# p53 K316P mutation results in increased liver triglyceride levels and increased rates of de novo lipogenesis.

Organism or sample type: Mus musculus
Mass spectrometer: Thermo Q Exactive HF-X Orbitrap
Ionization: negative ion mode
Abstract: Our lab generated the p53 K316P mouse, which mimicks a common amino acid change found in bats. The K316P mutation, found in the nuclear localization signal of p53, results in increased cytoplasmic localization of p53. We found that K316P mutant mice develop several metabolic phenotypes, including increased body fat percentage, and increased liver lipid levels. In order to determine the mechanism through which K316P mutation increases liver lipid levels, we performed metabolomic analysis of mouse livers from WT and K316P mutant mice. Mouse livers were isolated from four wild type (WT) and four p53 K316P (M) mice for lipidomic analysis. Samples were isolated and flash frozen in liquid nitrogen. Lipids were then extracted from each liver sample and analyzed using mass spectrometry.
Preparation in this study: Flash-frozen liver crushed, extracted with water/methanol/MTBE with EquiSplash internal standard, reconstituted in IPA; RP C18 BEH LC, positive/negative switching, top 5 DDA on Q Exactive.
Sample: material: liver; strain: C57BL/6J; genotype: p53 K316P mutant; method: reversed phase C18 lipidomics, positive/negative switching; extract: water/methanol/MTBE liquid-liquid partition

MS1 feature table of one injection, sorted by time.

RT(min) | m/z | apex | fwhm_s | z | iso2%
15.58 | 396.9909 | 1.1e5 | 16 | - | -
15.58 | 264.9909 | 1.0e5 | 10 | - | -
15.58 | 1766.9543 | 9.6e4 | 16 | - | -
15.61 | 1800.1184 | 6.7e5 | 5 | 1 | -
15.61 | 661.6879 | 2.4e5 | 34 | - | -
15.61 | 1698.2274 | 1.9e5 | 20 | - | -
15.61 | 999.0688 | 1.3e5 | 14 | - | -
15.61 | 471.0075 | 1.2e5 | 36 | - | -
15.61 | 387.0258 | 1.1e5 | 10 | - | -
15.61 | 956.0189 | 1.1e5 | 8 | - | -
15.61 | 384.9911 | 1.1e5 | 14 | - | -
15.61 | 361.0102 | 1.0e5 | 22 | - | -
15.61 | 694.6364 | 1.0e5 | 10 | - | -
15.61 | 232.9842 | 8.9e4 | 12 | - | -
15.63 | 309.1745 | 7.3e5 | 174 | - | -
15.63 | 767.5444 | 4.1e5 | 162 | - | -
15.63 | 811.5338 | 3.1e5 | 130 | 1 | -
15.63 | 831.6615 | 1.7e5 | 46 | - | -
15.63 | 903.1156 | 1.7e5 | 14 | - | -
15.63 | 1474.9820 | 1.4e5 | 11 | - | -
15.63 | 885.9410 | 1.3e5 | 18 | - | -
15.63 | 521.0229 | 1.2e5 | 8 | - | -
15.63 | 339.0070 | 1.1e5 | 17 | - | -
15.63 | 404.9982 | 1.0e5 | 14 | - | -
15.63 | 425.0046 | 1.0e5 | 20 | - | -
15.63 | 469.0100 | 1.0e5 | 10 | - | -
15.65 | 762.5091 | 3.8e5 | 126 | - | -
15.65 | 360.9907 | 1.6e5 | 14 | - | -
15.65 | 470.9891 | 1.3e5 | 8 | - | -
15.65 | 1202.8400 | 1.2e5 | 10 | - | -
15.65 | 457.0102 | 1.2e5 | 42 | - | -
15.65 | 399.0065 | 1.1e5 | 23 | - | -
15.65 | 710.6674 | 1.0e5 | 8 | - | -
15.65 | 454.0368 | 1.0e5 | 26 | - | -
15.65 | 503.0140 | 9.4e4 | 11 | - | -
15.65 | 337.0094 | 8.2e4 | 12 | - | -
15.65 | 434.9887 | 7.9e4 | 14 | - | -
15.67 | 266.1517 | 4.6e5 | 175 | - | -
15.67 | 555.0081 | 1.3e5 | 35 | - | -
15.67 | 573.3324 | 1.2e5 | 24 | - | -
